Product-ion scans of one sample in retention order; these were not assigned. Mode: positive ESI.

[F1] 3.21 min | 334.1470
* 210.1430;27
* 211.9538;16
* 220.1237;21
* 243.1421;24
* 245.0477;18
* 256.1541;42
* 276.0516;22
* 287.0803;15
* 291.0919;11
* 293.0242;100
* 302.1081;11
* 304.0482;28
* 316.0800;13
* 316.1445;18
* 316.1805;22
* 317.1822;22
* 320.1560;12
* 320.1855;27

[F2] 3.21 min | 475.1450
* 128.0733;48
* 152.0774;44
* 155.0716;69
* 166.0533;34
* 244.1247;40
* 248.0851;57
* 264.0552;31
* 302.1171;48
* 307.1667;57
* 319.1642;35
* 322.1220;38
* 334.0885;33
* 344.1243;85
* 344.1430;71
* 350.1423;100
* 386.1415;53
* 393.1475;70
* 433.1195;38

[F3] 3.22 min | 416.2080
* 102.0923;4
* 113.0591;4
* 123.1159;7
* 145.0496;22
* 202.1075;100
* 203.1102;9
* 216.1242;4
* 228.1222;5
* 288.1449;4

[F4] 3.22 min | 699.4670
* 86.0975;15
* 145.0502;14
* 166.1556;18
* 188.0397;21
* 202.1067;100
* 216.1233;36
* 243.0279;17
* 284.1844;46
* 285.1795;18
* 298.2085;40
* 311.1200;23
* 416.2205;16
* 472.1506;22
* 485.2833;90
* 486.2869;18
* 487.2864;13
* 499.2862;14
* 609.1687;18

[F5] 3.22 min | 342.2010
* 70.0655;22
* 86.0971;3
* 183.1501;6
* 211.1492;4
* 229.1546;100
* 230.1587;9
* 267.0549;3
* 296.0971;3
* 300.0572;3
* 312.0508;6
* 326.1007;3
* 326.1165;3
* 328.1234;5
* 328.1800;4

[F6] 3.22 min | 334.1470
* 109.0671;32
* 189.0882;28
* 195.1048;31
* 215.0700;30
* 249.0337;27
* 256.1580;42
* 274.1711;27
* 276.0507;56
* 284.0860;27
* 290.0479;37
* 293.0226;100
* 298.1679;28
* 304.0377;84
* 316.1823;39
* 317.1842;47
* 318.0841;28
* 319.0467;38
* 319.1222;28

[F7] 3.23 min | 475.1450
* 135.0427;35
* 151.0718;28
* 166.0414;23
* 248.0901;100
* 255.1183;29
* 281.0587;27
* 284.1091;23
* 314.0984;50
* 325.0775;25
* 344.1335;46
* 346.1415;24
* 375.1316;30
* 385.1292;23
* 402.1569;27
* 403.1201;27
* 403.1849;28
* 434.1419;27
* 450.1662;26

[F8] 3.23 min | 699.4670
* 140.0684;32
* 141.0553;35
* 202.1053;57
* 285.1155;44
* 311.1248;53
* 359.1079;36
* 389.0439;52
* 416.2184;36
* 470.0612;60
* 485.2822;58
* 526.0922;31
* 554.0865;100
* 555.0891;60
* 594.1268;37
* 595.1242;33
* 622.1142;35
* 640.1261;52
* 680.2612;51

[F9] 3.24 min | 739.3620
* 111.0849;82
* 136.0611;40
* 229.1543;52
* 266.0603;100
* 279.1657;45
* 284.0818;47
* 286.1120;65
* 378.0791;51
* 420.1772;53
* 428.1225;42
* 436.0500;47
* 436.0685;41
* 441.1467;41
* 587.1707;55
* 609.0354;46
* 611.4675;54
* 614.4051;68
* 626.1772;51

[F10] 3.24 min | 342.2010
* 70.0664;26
* 86.0963;7
* 183.1505;12
* 205.0509;5
* 211.1495;6
* 229.1546;100
* 230.1564;13
* 283.1162;5
* 303.0044;15
* 305.0242;4
* 312.0560;9
* 317.0671;6
* 324.1006;6
* 326.0653;5
* 326.1126;7
* 326.2369;4
* 328.0972;7
* 329.0449;5

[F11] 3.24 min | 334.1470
* 162.0799;6
* 175.0741;8
* 190.0498;6
* 205.0147;8
* 222.1025;15
* 249.0319;6
* 265.0283;9
* 274.1283;6
* 276.1151;9
* 276.1547;7
* 288.0766;6
* 291.0858;22
* 293.0239;100
* 294.0243;14
* 294.1122;9
* 306.0881;8
* 317.1860;8
* 318.0962;15

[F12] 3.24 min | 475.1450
* 124.0444;31
* 135.0450;32
* 137.0605;28
* 154.0864;59
* 166.0535;36
* 232.1000;35
* 238.0838;29
* 275.1245;50
* 336.9225;52
* 342.1529;28
* 347.1573;30
* 415.0554;28
* 417.2013;31
* 432.0707;32
* 443.0977;29
* 443.1253;30
* 459.1515;43
* 475.1476;100

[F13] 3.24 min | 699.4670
* 179.0175;30
* 229.0870;42
* 257.0830;24
* 284.1847;22
* 300.1939;38
* 352.0855;100
* 442.0669;39
* 455.1892;31
* 485.2926;25
* 567.2238;27
* 571.9827;22
* 577.0566;29
* 601.2184;26
* 640.1166;36
* 643.1354;27
* 665.2599;27
* 682.1327;23
* 684.2645;45

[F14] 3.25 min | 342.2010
* 70.0661;18
* 136.0760;11
* 150.0497;8
* 183.1488;15
* 215.0806;8
* 229.1535;100
* 253.0510;6
* 258.0854;6
* 259.0122;7
* 283.1786;10
* 301.0800;11
* 303.0065;19
* 305.0298;6
* 316.0822;6
* 324.2278;8
* 325.0965;6
* 327.0389;6
* 327.0889;11

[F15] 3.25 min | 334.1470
* 162.0741;5
* 162.0831;12
* 188.0675;6
* 196.1377;6
* 222.0992;9
* 248.1019;5
* 249.0341;5
* 258.1427;4
* 262.0870;4
* 276.1128;6
* 291.0847;39
* 292.0912;5
* 293.0233;50
* 294.0290;6
* 316.1793;10
* 318.0964;100
* 319.1029;18
* 320.1030;7

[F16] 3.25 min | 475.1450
* 123.1189;73
* 154.0843;95
* 216.1171;53
* 229.9783;92
* 231.1084;60
* 292.0272;84
* 318.1317;76
* 328.0881;85
* 332.0661;63
* 345.1323;100
* 349.0089;61
* 360.0918;59
* 383.0868;58
* 414.1590;77
* 443.0635;58
* 459.1642;55
* 460.2162;59
* 475.1503;71

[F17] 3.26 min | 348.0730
* 228.0641;26
* 229.0717;5
* 244.0951;5
* 256.0594;67
* 257.0655;12
* 260.0420;6
* 260.0918;7
* 272.0901;4
* 284.0546;52
* 285.0499;7
* 285.0663;8
* 288.0866;36
* 289.0880;4
* 316.0805;100
* 317.0852;21
* 317.1142;6
* 332.1019;15
* 333.0781;4

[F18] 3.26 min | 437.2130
* 206.0819;7
* 236.0968;5
* 264.1229;18
* 266.0883;8
* 292.1188;20
* 293.1193;8
* 294.1233;5
* 347.0514;7
* 347.1556;8
* 377.2068;17
* 391.0392;7
* 395.1746;13
* 405.2019;100
* 406.2002;31
* 421.0774;5
* 421.1689;11
* 422.1330;7
* 422.1623;6

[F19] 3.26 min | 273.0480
* 168.1400;42
* 190.0461;41
* 196.1361;30
* 210.1474;34
* 212.0791;30
* 214.0556;46
* 214.1354;33
* 214.1477;35
* 228.1597;100
* 232.1550;23
* 234.0320;70
* 238.1461;38
* 255.0837;30
* 256.0602;23
* 256.0782;31
* 256.1299;28
* 257.0424;22
* 258.0796;21

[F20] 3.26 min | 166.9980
* 101.0324;4
* 115.0538;4
* 124.0740;4
* 127.0567;7
* 128.0485;29
* 129.0485;4
* 139.0635;7
* 140.0494;100
* 140.1056;4
* 141.0445;6
* 141.0557;6
* 141.0687;4
* 142.0640;11
* 146.0561;3
* 150.0891;4
* 151.0412;11
* 154.1342;3
* 165.0736;5

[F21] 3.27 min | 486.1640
* 354.1212;100
* 355.1229;20
* 486.1629;11

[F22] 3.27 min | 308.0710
* 136.0764;9
* 186.0527;4
* 193.0840;4
* 210.1107;4
* 230.0781;9
* 290.1023;100
* 291.1068;15
* 292.1108;5

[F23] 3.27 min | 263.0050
* 193.0352;4
* 202.0870;6
* 220.0947;4
* 232.0969;23
* 233.0982;5
* 234.1131;3
* 245.1041;3
* 246.0742;8
* 248.0914;100
* 249.0915;11

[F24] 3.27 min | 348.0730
* 124.0495;15
* 158.1156;18
* 228.0668;15
* 256.0594;100
* 257.0683;17
* 260.0537;21
* 284.0362;28
* 284.0576;53
* 288.0823;24
* 288.1016;14
* 290.1038;13
* 311.1259;14
* 316.0717;84
* 316.0880;69
* 317.0918;19
* 329.1513;12
* 332.0990;29
* 333.0877;19

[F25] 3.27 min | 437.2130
* 266.0870;5
* 347.0426;5
* 377.2045;8
* 378.2107;3
* 395.1758;100
* 405.2021;11
* 406.1978;3

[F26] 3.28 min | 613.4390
* 116.1065;98
* 123.1208;30
* 162.0509;35
* 216.1342;56
* 248.0859;38
* 287.1749;40
* 298.1968;57
* 362.1086;29
* 399.2848;100
* 400.2852;39
* 418.1733;44
* 516.0577;41
* 520.0818;33
* 538.1169;42
* 553.0977;34
* 583.2037;30
* 598.1413;28
* 598.2362;53

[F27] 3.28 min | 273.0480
* 129.0347;22
* 166.0482;13
* 190.0457;14
* 210.1467;73
* 212.0756;15
* 212.0874;17
* 214.1447;16
* 226.1460;17
* 228.1600;100
* 238.1464;17
* 240.9859;14
* 246.0654;24
* 256.0683;30
* 256.0795;45
* 256.1351;26
* 256.1545;18
* 258.9984;18
* 259.0620;16

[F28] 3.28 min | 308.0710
* 117.0558;10
* 119.0501;10
* 136.0757;26
* 191.0820;20
* 193.0829;17
* 200.1275;24
* 225.0406;16
* 230.0853;18
* 232.0993;11
* 243.1617;13
* 264.1208;11
* 290.1028;100
* 290.1430;12
* 291.1090;14
* 292.1082;28
* 293.1155;19
* 294.1662;17
* 308.0710;17

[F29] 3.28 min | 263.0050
* 124.0519;3
* 161.0482;8
* 193.0361;3
* 202.0859;5
* 232.0969;7
* 245.1004;4
* 248.0920;100
* 249.0948;8

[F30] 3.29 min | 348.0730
* 212.0745;22
* 234.0491;18
* 252.0125;24
* 256.0581;57
* 257.0616;22
* 259.1014;23
* 266.0132;17
* 284.0568;37
* 286.0760;20
* 288.0854;32
* 301.0566;19
* 316.0798;100
* 318.0964;18
* 330.1325;19
* 332.0871;17
* 332.1106;17
* 333.0620;27
* 333.0924;37

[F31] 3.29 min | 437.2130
* 135.0443;16
* 256.0661;15
* 258.9989;13
* 264.1215;18
* 294.1347;41
* 306.1306;18
* 312.1277;13
* 326.2034;26
* 339.1008;13
* 377.0098;18
* 377.2057;87
* 378.2077;21
* 393.1396;14
* 395.1748;100
* 405.1986;68
* 406.2033;15
* 421.0961;20
* 422.1537;26

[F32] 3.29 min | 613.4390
* 116.1061;70
* 123.1163;61
* 154.0867;76
* 241.1674;87
* 314.0644;65
* 349.0885;78
* 350.0524;60
* 383.0341;90
* 412.1011;53
* 418.0280;80
* 422.0863;58
* 439.0995;60
* 461.1362;100
* 479.1546;98
* 480.2277;72
* 493.0947;67
* 500.1154;83
* 550.1558;53

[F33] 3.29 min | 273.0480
* 84.0830;15
* 123.0421;14
* 175.0408;14
* 196.1262;18
* 196.1363;41
* 206.1160;22
* 210.1480;31
* 214.1438;15
* 228.1582;100
* 229.1596;17
* 240.9783;16
* 240.9915;16
* 242.1389;35
* 247.1210;15
* 256.0175;17
* 256.1510;20
* 257.0846;14
* 258.9953;38

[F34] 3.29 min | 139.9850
* 60.9851;7
* 75.0234;4
* 79.0424;4
* 84.0834;9
* 93.0584;4
* 94.0686;3
* 95.0445;6
* 99.0092;9
* 102.0170;14
* 103.0613;8
* 114.0531;5
* 115.0550;100
* 116.0597;12
* 117.0617;28
* 127.0526;15
* 128.0466;6
* 128.0579;10
* 128.0696;4

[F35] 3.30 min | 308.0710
* 136.0763;26
* 165.0533;27
* 193.0462;30
* 232.0960;32
* 243.1650;25
* 243.1756;14
* 244.1763;15
* 264.0833;15
* 264.1469;15
* 265.1546;14
* 270.1262;17
* 289.0821;15
* 290.1035;100
* 290.1340;13
* 291.1007;17
* 292.1183;47
* 292.1544;18
* 294.1336;22

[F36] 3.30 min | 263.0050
* 150.0623;15
* 161.0457;39
* 178.0841;8
* 190.0856;30
* 193.0934;8
* 202.0863;9
* 203.0893;8
* 217.1077;31
* 220.0998;13
* 222.0387;7
* 232.0961;75
* 233.0806;7
* 233.0991;15
* 245.0925;8
* 246.0703;7
* 248.0915;100
* 248.1258;11
* 249.0977;16

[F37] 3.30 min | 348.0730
* 120.0819;25
* 211.0329;28
* 228.0704;21
* 256.0619;83
* 271.0968;20
* 279.0974;20
* 281.0736;21
* 284.0541;34
* 285.0683;21
* 288.0811;46
* 291.0848;20
* 309.1260;26
* 316.0834;100
* 317.0854;20
* 330.1012;25
* 330.1318;36
* 330.2073;20
* 331.0941;28

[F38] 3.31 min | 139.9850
* 65.0384;5
* 67.0557;7
* 100.9582;28
* 101.0369;13
* 102.0101;6
* 109.0293;6
* 111.0469;7
* 112.0416;7
* 115.0557;100
* 116.0551;6
* 116.0644;7
* 117.0702;5
* 124.0428;21
* 128.0586;9
* 129.0614;5

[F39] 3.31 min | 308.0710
* 175.0350;21
* 176.0719;21
* 188.0713;23
* 193.0500;100
* 208.0965;45
* 225.0340;49
* 243.1687;27
* 248.1085;21
* 262.0746;21
* 265.1538;78
* 268.1166;28
* 290.1016;53
* 290.1324;24
* 292.1171;83
* 292.1543;63
* 294.1278;51
* 294.1646;51
* 308.0739;31

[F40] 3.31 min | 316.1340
* 178.1210;34
* 188.0713;24
* 196.1328;29
* 206.1176;14
* 210.1474;27
* 220.1320;43
* 221.1386;8
* 224.1284;13
* 228.1591;9
* 238.1433;100
* 239.1454;14
* 240.1579;10
* 252.1588;49
* 256.1543;27
* 266.1349;9
* 270.1693;18
* 284.1471;34
* 298.1649;11

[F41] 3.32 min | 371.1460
* 143.0385;39
* 161.0515;12
* 198.0684;44
* 213.1180;28
* 216.0749;9
* 252.2299;9
* 257.1070;100
* 258.1105;21
* 268.1440;7
* 275.1083;7
* 312.1389;39
* 325.1698;41
* 326.1673;10
* 327.1856;38
* 335.0407;11
* 343.1752;8
* 344.0760;8
* 356.1044;7

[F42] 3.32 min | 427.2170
* 226.1014;27
* 244.0642;11
* 256.0618;61
* 263.1389;13
* 268.1113;42
* 269.1103;10
* 286.1224;44
* 287.1269;9
* 325.1627;16
* 341.1529;24
* 343.2184;11
* 367.1654;18
* 367.2166;10
* 383.1748;29
* 385.1743;44
* 409.2285;100
* 410.2292;24
* 425.1711;11

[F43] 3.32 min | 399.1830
* 70.0647;19
* 169.1321;25
* 188.0706;16
* 226.1020;57
* 244.1117;76
* 245.1136;10
* 258.0894;12
* 267.1183;10
* 267.1292;23
* 285.1408;17
* 302.1514;39
* 315.1865;11
* 322.1595;10
* 335.1913;12
* 353.2014;25
* 355.1784;15
* 381.1949;100
* 382.1955;18

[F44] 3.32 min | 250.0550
* 188.0705;5
* 232.0971;100
* 233.0997;15
* 234.1070;4

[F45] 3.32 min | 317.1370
* 133.0980;16
* 146.0606;35
* 178.1225;24
* 188.0700;82
* 189.0752;16
* 196.1252;13
* 206.1156;13
* 210.1480;14
* 220.1317;65
* 224.1283;13
* 228.1613;11
* 238.1440;100
* 239.1478;20
* 252.1573;30
* 256.1529;40
* 270.1706;18
* 284.1500;27
* 298.1594;12

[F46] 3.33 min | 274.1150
* 108.0449;34
* 135.0273;14
* 157.0176;14
* 166.0500;16
* 204.0659;11
* 206.1198;13
* 216.1004;15
* 218.1052;35
* 228.1608;18
* 232.0998;16
* 233.0902;20
* 234.1134;100
* 241.0112;45
* 246.0978;28
* 250.0724;11
* 256.0802;12
* 256.1459;17
* 258.1184;16

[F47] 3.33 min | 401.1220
* 169.1330;16
* 180.0687;5
* 215.1344;10
* 243.0834;21
* 243.0972;8
* 280.1198;6
* 280.1508;10
* 288.1995;5
* 302.1488;20
* 314.1472;7
* 323.1145;26
* 341.1220;23
* 355.1811;6
* 358.1395;7
* 359.1351;24
* 363.1382;17
* 383.1353;100
* 384.1346;21

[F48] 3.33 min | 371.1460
* 231.1175;18
* 247.0504;20
* 284.0986;20
* 296.0954;27
* 315.1263;20
* 326.0643;24
* 328.1208;31
* 330.0533;24
* 342.0967;18
* 343.1262;77
* 344.0712;43
* 345.0772;18
* 354.1395;18
* 354.2278;19
* 355.1456;46
* 356.1212;100
* 357.2690;35
* 358.2543;35

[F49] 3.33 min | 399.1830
* 87.0431;3
* 170.0622;3
* 172.0880;3
* 188.0705;3
* 224.1217;3
* 243.0872;26
* 252.1127;7
* 266.1234;6
* 314.1487;9
* 323.1123;23
* 324.1202;3
* 341.1247;21
* 358.1396;5
* 359.1358;21
* 360.1382;3
* 383.1352;100
* 384.1386;16

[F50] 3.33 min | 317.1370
* 133.1017;7
* 146.0601;28
* 178.1232;15
* 188.0704;100
* 189.0722;15
* 196.1338;25
* 205.0944;20
* 206.1145;9
* 214.1425;12
* 220.1355;14
* 224.1261;8
* 238.1444;53
* 242.1406;8
* 252.1580;8
* 256.1544;11
* 260.1479;12
* 284.1509;12
* 302.1618;33

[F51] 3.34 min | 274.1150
* 108.0444;34
* 166.0496;26
* 178.0873;27
* 190.0836;26
* 196.1321;51
* 204.0666;25
* 214.1426;37
* 217.0856;24
* 222.0394;29
* 232.0618;23
* 232.0945;34
* 233.0907;29
* 234.1152;45
* 242.1368;31
* 250.0714;100
* 256.1442;25
* 260.0599;28
* 260.1460;28

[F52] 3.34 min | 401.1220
* 184.0870;4
* 243.0884;28
* 244.0911;6
* 252.1124;4
* 280.1084;6
* 314.1488;13
* 323.1145;22
* 324.1196;7
* 340.1266;3
* 341.1237;23
* 342.1259;5
* 358.1399;9
* 359.1334;24
* 383.1353;100
* 384.1373;21
* 385.1437;5

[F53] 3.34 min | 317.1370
* 86.0982;5
* 144.0804;6
* 146.0597;20
* 178.1217;7
* 188.0702;100
* 189.0675;14
* 196.1340;28
* 205.0965;13
* 214.1422;12
* 220.1316;13
* 232.1541;6
* 238.1436;35
* 256.1532;13
* 260.1491;15
* 278.1639;11
* 284.1392;7
* 302.0568;6
* 302.1614;32

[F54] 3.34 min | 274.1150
* 108.0434;26
* 138.0564;25
* 166.0501;78
* 176.0743;25
* 178.1200;27
* 190.0846;34
* 196.1338;100
* 214.1427;89
* 222.0448;29
* 222.0741;62
* 232.0648;24
* 233.0918;21
* 238.1418;41
* 246.0750;21
* 250.0699;69
* 259.0216;28
* 260.0540;39
* 260.1472;61

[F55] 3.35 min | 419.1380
* 243.0878;49
* 244.0911;6
* 323.1156;3
* 341.1234;4
* 359.1337;9
* 377.1454;60
* 378.1490;11
* 383.1353;30
* 384.1368;6
* 401.1456;100
* 402.1479;25
* 403.1526;3

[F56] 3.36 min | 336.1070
* 95.0482;3
* 119.0494;5
* 135.0686;9
* 136.0746;11
* 137.0598;25
* 147.0432;5
* 158.0808;7
* 179.0710;13
* 230.1163;24
* 258.1113;13
* 276.1211;5
* 290.1391;100
* 291.1428;17
* 318.1318;10
* 319.1307;4

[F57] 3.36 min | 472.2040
* 144.0647;5
* 291.1338;4
* 298.1278;3
* 311.1057;14
* 340.1725;13
* 344.1249;100

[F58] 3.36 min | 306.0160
* 83.0128;32
* 168.0418;33
* 177.0574;32
* 196.0375;35
* 205.0133;100
* 222.0407;64
* 222.0774;29
* 223.0236;30
* 232.0603;50
* 234.0480;29
* 242.1758;84
* 261.0370;38
* 262.0494;32
* 274.1076;53
* 280.0565;47
* 288.0504;57
* 288.1782;47
* 289.0336;74

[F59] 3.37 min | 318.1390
* 134.0927;33
* 144.0749;73
* 144.0901;37
* 146.0549;58
* 188.0667;100
* 188.0777;38
* 220.1301;32
* 233.1057;50
* 277.1910;82
* 278.1502;32
* 285.0636;36
* 286.0658;41
* 299.0793;62
* 300.0735;74
* 301.0793;62
* 302.1570;42
* 303.0800;94
* 304.0768;35

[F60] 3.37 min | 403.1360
* 181.1001;44
* 258.0831;39
* 262.1794;61
* 272.0796;40
* 280.1918;78
* 290.1680;40
* 308.1927;54
* 330.0372;51
* 340.2188;40
* 350.1161;47
* 368.2033;43
* 384.1277;70
* 386.0715;100
* 386.1270;47
* 386.2084;60
* 386.2271;42
* 388.1367;39
* 403.1339;50

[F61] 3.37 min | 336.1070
* 119.0505;12
* 136.0786;15
* 137.0587;30
* 147.0412;17
* 158.0830;18
* 179.0701;20
* 230.1156;27
* 233.0956;12
* 248.0923;42
* 249.0966;12
* 258.1129;14
* 273.1228;11
* 290.1379;100
* 291.1385;20
* 318.1257;11
* 319.1031;11
* 319.1313;73
* 320.0641;11

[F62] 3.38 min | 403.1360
* 135.1170;100
* 223.0237;46
* 223.1624;59
* 231.0650;56
* 257.0362;55
* 258.0793;42
* 262.0689;63
* 264.1241;49
* 264.1559;49
* 286.1692;42
* 307.1018;48
* 377.2151;43
* 384.1858;44
* 386.1228;55
* 386.1561;63
* 386.2132;48
* 387.1011;42
* 388.0734;46

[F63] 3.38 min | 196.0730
* 108.0462;4
* 136.0427;4
* 136.0758;5
* 150.1300;13
* 156.0912;5
* 161.0641;3
* 178.1272;6
* 180.0643;100
* 181.0678;11
* 182.0600;3
* 182.1522;11
* 196.0694;15

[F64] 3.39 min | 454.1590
* 120.0789;13
* 149.0991;9
* 154.0912;20
* 168.9975;10
* 194.0859;14
* 196.0591;7
* 214.0955;8
* 228.1061;11
* 243.1002;8
* 254.0952;8
* 258.0663;11
* 274.0787;10
* 360.0696;10
* 394.1523;7
* 412.1079;8
* 422.1639;7
* 436.1612;9
* 454.1629;100

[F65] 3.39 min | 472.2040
* 104.1063;9
* 112.0408;5
* 177.0513;7
* 271.0494;7
* 321.0212;6
* 326.2061;7
* 328.1686;6
* 331.0945;6
* 341.0898;6
* 344.1228;100
* 379.0508;9
* 393.1276;9
* 414.0829;5
* 419.1247;7
* 432.2079;6
* 440.1377;8
* 456.1805;6
* 472.2011;19

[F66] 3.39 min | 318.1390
* 192.0647;100
* 202.0492;40
* 203.0914;39
* 229.0716;46
* 230.0821;69
* 239.1441;42
* 244.0982;47
* 257.0665;53
* 258.0744;78
* 259.0822;38
* 272.0915;62
* 285.0602;87
* 286.0690;44
* 287.0779;80
* 288.0826;30
* 290.0996;84
* 300.0867;64
* 303.0801;55

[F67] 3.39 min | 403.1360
* 136.0604;35
* 189.1057;36
* 245.0978;39
* 247.0646;35
* 261.1967;40
* 264.0651;39
* 264.2038;32
* 273.1006;44
* 280.1985;38
* 294.0898;100
* 326.1098;44
* 337.2098;37
* 358.0514;34
* 360.0677;82
* 360.1090;38
* 362.1447;34
* 386.1197;77
* 386.2149;32

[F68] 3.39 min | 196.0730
* 136.0403;4
* 177.0149;4
* 180.0637;100
* 181.0667;10
* 184.0594;6
* 196.0710;4

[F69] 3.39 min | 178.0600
* 106.0666;4
* 123.0628;5
* 124.0759;4
* 134.0593;21
* 134.0966;5
* 136.0398;11
* 139.9838;5
* 140.0504;10
* 143.0401;4
* 149.0569;4
* 152.0683;10
* 160.0363;5
* 160.1120;4
* 161.0446;4
* 162.0534;100
* 163.0543;8
* 164.0276;4
* 166.0727;3

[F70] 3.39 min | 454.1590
* 102.0550;10
* 154.0836;15
* 194.0850;13
* 231.0699;9
* 242.1002;9
* 256.0626;34
* 266.0928;9
* 283.0898;10
* 328.2537;13
* 360.0605;12
* 379.1685;27
* 397.1770;13
* 407.1220;9
* 416.0585;11
* 426.1817;23
* 437.1861;13
* 438.1960;10
* 454.1656;100

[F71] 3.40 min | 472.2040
* 236.1612;33
* 237.1089;28
* 247.0356;28
* 287.0923;33
* 296.1420;34
* 315.0955;38
* 335.1512;35
* 340.1796;28
* 344.1258;100
* 355.0456;32
* 358.1381;60
* 375.1724;51
* 385.1211;52
* 402.0372;57
* 430.0327;31
* 453.1624;50
* 453.2294;42
* 456.1145;30

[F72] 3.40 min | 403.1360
* 232.1042;40
* 256.1145;28
* 261.1233;35
* 266.0922;44
* 268.1068;29
* 272.1011;58
* 284.1084;25
* 294.0819;58
* 303.0941;21
* 305.0322;50
* 316.0781;21
* 326.1097;100
* 344.0884;31
* 346.1040;26
* 349.1100;23
* 372.1139;25
* 374.1183;69
* 386.1282;26

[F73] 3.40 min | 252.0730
* 234.1142;100
* 234.2426;3
* 235.1160;17

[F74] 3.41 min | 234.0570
* 162.0918;26
* 172.0748;7
* 179.0922;7
* 189.1040;13
* 190.0862;100
* 191.0943;8
* 206.0789;16
* 206.1178;25
* 206.1527;71
* 207.0844;17
* 207.1208;8
* 207.1504;12
* 208.0999;13
* 216.0666;8
* 216.1030;15
* 218.0377;9
* 218.1168;8
* 219.0310;7

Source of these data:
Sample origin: Lecanicillium psalliotae
Instrument: Xevo TQ MS
Strain: H35
Medium: brown rice
Project: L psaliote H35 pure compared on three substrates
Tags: Hyperparasite fungi
MassIVE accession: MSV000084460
